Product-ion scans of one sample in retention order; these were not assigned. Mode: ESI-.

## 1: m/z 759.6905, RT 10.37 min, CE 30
113.024	3
119.035	4
161.044	2
179.056	6
532.476	8
533.477	27
550.487	2
551.490	13
712.538	2
713.542	100
713.698	3
713.728	4

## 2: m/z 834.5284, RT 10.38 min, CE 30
834.520	100

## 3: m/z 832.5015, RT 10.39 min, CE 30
116.928	12
786.599	6
786.617	14
832.508	100

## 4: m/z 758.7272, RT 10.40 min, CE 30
101.024	3
113.024	3
119.035	4
143.035	3
161.046	2
179.055	8
271.228	5
532.475	31
550.486	18
712.538	100
712.685	2
712.724	2

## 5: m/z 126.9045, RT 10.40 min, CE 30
126.907	100

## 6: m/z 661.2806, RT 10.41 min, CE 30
152.996	29
171.006	38
255.234	100
255.723	5
433.239	11
661.281	12

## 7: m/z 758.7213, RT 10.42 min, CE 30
101.024	4
113.024	4
119.035	5
161.045	3
179.056	4
271.227	3
532.476	36
550.485	16
712.538	100
712.682	4
712.710	3

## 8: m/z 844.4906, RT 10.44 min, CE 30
100.933	50
130.944	100

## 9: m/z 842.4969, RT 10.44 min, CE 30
128.949	100
161.287	13

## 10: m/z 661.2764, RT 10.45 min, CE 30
152.995	29
171.007	21
255.233	100
273.824	4
433.238	10
661.279	19

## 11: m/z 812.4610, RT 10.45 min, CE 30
776.449	73
812.466	100

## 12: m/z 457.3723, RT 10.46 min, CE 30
385.316	100
457.374	37

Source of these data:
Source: Ipomoea batatas
Mass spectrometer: Shimadzu LCMS-9030
Method: reversed-phase C18, negative mode, Shimadzu LCMS-9030 qTOF
Strain: Blesbok
Extract: 80% methanol
Material: leaves
Run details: number: 1
Dataset: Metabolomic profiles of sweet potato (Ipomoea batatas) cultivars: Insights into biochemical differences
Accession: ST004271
